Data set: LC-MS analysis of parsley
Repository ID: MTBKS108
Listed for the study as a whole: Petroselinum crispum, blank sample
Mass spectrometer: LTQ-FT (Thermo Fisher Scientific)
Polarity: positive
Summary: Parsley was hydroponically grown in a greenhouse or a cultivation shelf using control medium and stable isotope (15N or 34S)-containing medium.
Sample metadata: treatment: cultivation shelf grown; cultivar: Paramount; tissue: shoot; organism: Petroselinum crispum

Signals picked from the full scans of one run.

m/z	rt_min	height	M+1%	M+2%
600.407	101.95	3.7e4	-	-
552.881	101.98	7.0e4	-	-
820.559	102.08	6.7e4	43	-
599.431	102.08	6.2e4	35	-
783.467	102.08	6.0e4	44	-
581.421	102.08	4.5e4	32	-
552.857	102.11	6.6e4	-	-
691.077	102.14	6.1e4	-	-
552.865	102.14	6.0e4	-	-
555.311	102.14	3.7e4	37	-
614.282	102.17	7.0e4	-	-
614.305	102.26	8.0e4	-	-
552.879	102.26	7.5e4	-	-
502.616	102.26	5.1e4	-	-
887.473	102.29	1.2e5	56	11
849.517	102.29	7.2e4	55	18
751.531	102.33	6.3e4	60	24
591.251	102.33	5.9e4	53	-
716.438	102.33	4.9e4	46	-
502.623	102.33	4.7e4	-	-
614.296	102.39	7.3e4	-	-
552.864	102.39	6.2e4	-	-
822.538	102.39	4.6e4	50	-
552.868	102.42	6.2e4	-	-
483.253	102.42	4.0e4	-	-
728.495	102.44	8.8e4	38	-
418.287	102.44	6.1e4	42	-
700.443	102.44	4.4e4	-	-
789.804	102.47	3.8e4	-	-
691.070	102.57	5.5e4	-	-
799.441	102.60	9.2e4	52	-
761.485	102.60	7.0e4	48	-
970.612	102.60	4.7e4	-	-
459.384	102.63	9.6e4	31	-
593.277	102.63	7.7e4	37	-
783.467	102.63	4.8e4	42	-
352.321	102.66	5.5e4	-	-
691.052	102.66	5.4e4	-	-
552.874	102.69	6.3e4	-	-
602.434	102.72	3.9e4	45	-
536.374	102.75	5.4e4	41	-
584.418	102.75	4.9e4	-	-
522.358	102.77	9.2e4	36	-
1003.608	102.77	5.6e4	79	33
502.598	102.80	4.6e4	-	-
379.188	102.80	3.8e4	-	-
552.847	102.82	5.6e4	-	-
502.591	102.82	3.7e4	-	-
593.267	102.85	1.4e5	37	-
577.293	102.85	3.8e4	30	-
614.262	102.88	7.7e4	-	-
552.836	102.88	7.2e4	-	-
691.039	102.88	6.9e4	-	-
614.285	102.91	7.8e4	-	-
552.855	102.91	6.8e4	-	-
485.269	102.94	9.8e4	37	-
920.554	102.97	1.1e5	56	-
941.484	103.03	7.2e4	55	14
735.536	103.03	4.0e4	-	-
552.855	103.07	6.3e4	-	-
502.586	103.12	5.1e4	-	-
641.408	103.15	4.1e4	-	-
552.846	103.20	8.6e4	-	-
1382.056	103.20	5.1e4	-	-
1105.664	103.20	3.8e4	-	-
614.272	103.23	1.1e5	-	-
691.052	103.23	9.0e4	-	-
502.592	103.23	5.5e4	-	-
615.386	103.27	5.6e4	-	-
634.419	103.27	3.9e4	-	-
691.081	103.30	1.0e5	-	-
502.603	103.30	6.3e4	-	-
617.385	103.30	5.0e4	62	-
221.154	103.30	4.9e4	-	-
639.383	103.30	4.1e4	44	-
623.430	103.30	4.0e4	-	-
552.863	103.34	9.9e4	-	-
493.332	103.34	4.7e4	-	-
1105.703	103.34	4.4e4	-	-
517.351	103.34	3.9e4	-	-
746.523	103.37	1.2e5	43	-
552.871	103.37	9.2e4	-	-
767.452	103.37	7.5e4	37	-
789.803	103.37	5.9e4	-	-
614.309	103.47	1.4e5	-	-
645.417	103.47	1.2e5	43	-
119.885	103.47	4.1e4	-	-
785.483	103.47	4.0e4	-	-
552.880	103.49	1.2e5	-	-
691.095	103.49	1.1e5	-	-
780.528	103.49	8.5e4	39	-
502.619	103.49	8.2e4	-	-
801.458	103.49	6.8e4	47	-
394.918	103.49	5.1e4	-	-
460.736	103.49	4.4e4	-	-
425.295	103.49	3.9e4	-	-
1382.106	103.52	8.4e4	-	-
846.073	103.52	6.5e4	-	-
519.587	103.52	5.2e4	-	-
674.483	103.52	4.1e4	-	-
1124.113	103.54	9.8e4	-	-
631.401	103.54	9.5e4	46	-
845.079	103.54	4.4e4	-	-
564.722	103.54	3.8e4	-	-
1129.412	103.54	3.7e4	-	-
600.377	103.57	1.0e5	-	-
502.609	103.57	7.5e4	-	-
609.271	103.57	7.2e4	-	-
610.565	103.57	6.3e4	-	-
1354.000	103.57	5.2e4	-	-
480.491	103.57	4.9e4	-	-
394.906	103.57	4.3e4	-	-
480.170	103.57	3.7e4	-	-
119.885	103.59	7.1e4	-	-
599.245	103.59	5.0e4	-	-
599.351	103.59	3.7e4	-	-
562.953	103.62	1.2e5	-	-
516.972	103.62	1.1e5	-	-
562.073	103.62	1.0e5	-	-
481.134	103.62	7.9e4	-	-
519.588	103.62	5.7e4	-	-
502.640	103.62	4.5e4	-	-
502.631	103.65	1.1e5	-	-
633.417	103.65	1.0e5	49	-
675.751	103.65	8.2e4	-	-
394.927	103.65	7.6e4	-	-
563.836	103.65	6.4e4	-	-
518.838	103.65	6.2e4	-	-
847.070	103.65	6.0e4	-	-
839.161	103.65	5.6e4	-	-
671.962	103.65	5.0e4	-	-
585.422	103.65	5.0e4	-	-
895.702	103.65	4.5e4	43	-
483.073	103.65	4.0e4	-	-
559.449	103.65	3.7e4	-	-
609.272	103.68	1.3e5	41	-
704.418	103.71	3.7e4	-	-
394.911	103.77	4.3e4	-	-
661.411	103.79	1.2e5	53	12
599.433	103.79	8.4e4	-	-
599.359	103.79	4.3e4	-	-
599.455	103.79	3.8e4	55	-
502.614	103.82	1.1e5	-	-
789.813	103.82	8.6e4	-	-
597.395	103.82	7.3e4	44	-
599.446	103.82	7.2e4	37	24
460.731	103.82	5.8e4	-	-
368.587	103.82	5.4e4	-	-
603.433	103.82	5.1e4	-	-
425.290	103.82	4.4e4	-	-
1219.376	103.82	4.0e4	-	-
552.882	103.84	1.0e5	-	-
1120.609	103.84	9.3e4	-	-
612.646	103.84	8.2e4	-	-
673.220	103.84	8.1e4	-	-
1127.639	103.84	7.4e4	-	-
1122.359	103.84	7.3e4	-	-
614.322	103.84	6.8e4	-	-
1125.873	103.84	6.2e4	-	-
483.723	103.84	5.7e4	-	-
599.571	103.84	4.7e4	-	-
567.411	103.84	4.4e4	-	-
482.102	103.84	4.0e4	-	-
963.534	103.84	3.8e4	-	-
599.450	103.84	3.7e4	-	-
750.205	103.86	1.1e5	-	-
747.087	103.86	9.3e4	-	-
748.643	103.86	7.8e4	-	-
552.851	103.86	6.2e4	-	-
615.368	103.86	4.1e4	-	-
603.406	103.86	3.8e4	-	-
840.142	103.86	3.7e4	-	-
552.860	103.89	1.3e5	-	-
617.411	103.89	9.2e4	-	-
789.788	103.89	7.9e4	-	-
119.884	103.89	7.1e4	-	-
1165.826	103.89	7.1e4	85	-
584.411	103.89	6.4e4	-	-
921.411	103.89	5.2e4	-	-
643.401	103.89	4.8e4	49	-
394.903	103.89	4.8e4	-	-
779.526	103.89	4.2e4	-	-
368.577	103.89	4.1e4	-	-
425.280	103.89	4.0e4	-	-
502.606	103.91	5.1e4	-	-
460.719	103.91	4.3e4	-	-
1348.917	103.91	4.3e4	-	-
1147.815	103.91	4.2e4	83	-
964.827	103.94	1.4e5	-	-
519.212	103.94	1.3e5	-	-
691.069	103.94	1.2e5	-	-
843.097	103.94	1.2e5	-	-
962.244	103.94	1.2e5	-	-
967.423	103.94	1.1e5	-	-
614.741	103.94	1.0e5	-	-
561.196	103.94	9.3e4	-	-
560.321	103.94	8.6e4	-	-
518.464	103.94	8.6e4	-	-
959.676	103.94	8.5e4	-	-
502.600	103.94	8.4e4	-	-
677.024	103.94	8.3e4	-	-
1382.092	103.94	7.6e4	-	-
1105.690	103.94	6.5e4	-	-
613.692	103.94	6.1e4	-	-
518.090	103.94	5.8e4	-	-
966.123	103.94	5.4e4	-	-
585.423	103.94	5.4e4	-	-
479.850	103.94	5.2e4	-	-
481.779	103.94	5.1e4	-	-
516.230	103.94	4.5e4	-	-
751.774	103.94	4.4e4	-	-
520.716	103.94	4.4e4	-	-
960.959	103.94	4.2e4	-	-
394.897	103.94	4.1e4	-	-
450.506	103.94	4.0e4	-	-
560.758	103.94	3.7e4	-	-
691.086	103.96	1.1e5	-	-
789.809	103.96	7.1e4	-	-
688.423	103.96	5.0e4	41	-
1343.877	103.96	4.9e4	-	-
615.794	103.96	4.3e4	-	-
583.399	103.98	3.7e4	-	-
645.417	104.01	1.1e5	-	-
665.406	104.01	3.9e4	-	-
507.337	104.04	3.8e4	-	-
552.851	104.07	8.9e4	-	-
502.594	104.07	5.7e4	-	-
582.403	104.07	3.8e4	-	-
393.204	104.10	9.3e4	-	-
691.058	104.10	6.5e4	-	-
789.776	104.10	4.2e4	-	-
502.586	104.10	4.1e4	-	-
550.390	104.13	1.2e5	44	-
393.243	104.13	5.5e4	32	-
600.381	104.13	5.4e4	-	-
1015.668	104.13	5.3e4	83	-
505.320	104.16	7.2e4	35	-
411.253	104.16	4.5e4	-	-
1031.585	104.16	3.8e4	66	-
928.593	104.19	1.1e5	32	-
614.253	104.19	6.9e4	-	-
552.826	104.19	6.3e4	-	-
691.031	104.19	5.9e4	-	-
511.340	104.19	5.3e4	-	-
1143.729	104.19	5.1e4	79	37
522.358	104.19	4.6e4	28	-
1159.704	104.19	3.8e4	66	-
614.245	104.21	5.0e4	-	-
691.017	104.21	3.8e4	-	-
614.277	104.24	8.3e4	-	-
941.605	104.24	5.9e4	31	-
747.506	104.27	1.0e5	50	14
979.613	104.27	9.5e4	55	26
614.266	104.27	7.3e4	-	-
552.841	104.27	6.7e4	-	-
691.046	104.27	6.6e4	-	-
909.560	104.27	5.6e4	48	25
502.581	104.27	4.0e4	-	-
581.400	104.29	9.7e4	-	-
940.602	104.32	8.6e4	-	-
568.549	104.32	4.6e4	41	-
926.542	104.37	5.5e4	57	22
601.400	104.37	3.8e4	-	-
552.865	104.40	8.5e4	-	-
599.371	104.40	6.1e4	-	-
502.607	104.40	5.3e4	-	-
789.799	104.40	4.8e4	-	-
649.430	104.40	4.2e4	39	-
1382.096	104.40	4.1e4	-	-
394.907	104.40	3.9e4	-	-
1105.692	104.40	3.7e4	-	-
645.416	104.42	7.3e4	-	-
435.290	104.46	1.4e5	33	-
599.426	104.46	9.7e4	-	-
599.376	104.46	5.9e4	-	-
789.790	104.46	4.5e4	-	-
582.404	104.46	3.7e4	-	-
614.289	104.49	9.1e4	-	-
691.072	104.49	7.6e4	-	-
639.403	104.49	7.3e4	43	-
552.859	104.52	7.8e4	-	-
502.601	104.52	4.9e4	-	-
614.298	104.55	8.2e4	-	-
552.872	104.55	6.7e4	-	-
655.377	104.58	8.4e4	46	-
614.310	104.58	8.2e4	-	-
552.880	104.58	7.0e4	-	-
827.472	104.64	4.6e4	51	-
529.330	104.67	1.3e5	35	-
651.282	104.67	1.0e5	35	-
545.303	104.67	8.1e4	34	-
584.424	104.67	7.4e4	50	-
850.253	104.69	5.0e4	-	-
502.622	104.69	4.3e4	-	-
666.604	104.69	4.3e4	50	-
871.182	104.72	4.1e4	-	-
561.377	104.72	3.7e4	33	-
502.614	104.75	4.5e4	-	-
623.287	104.78	3.7e4	45	-
614.263	104.81	5.9e4	-	-
552.839	104.81	5.1e4	-	-
691.042	104.81	4.7e4	-	-
691.060	104.84	5.2e4	-	-
552.851	104.84	4.6e4	-	-
614.316	104.94	6.4e4	-	-
691.097	104.94	5.7e4	-	-
772.595	104.97	4.3e4	44	-
741.456	105.00	1.4e5	-	-
552.871	105.00	6.8e4	-	-
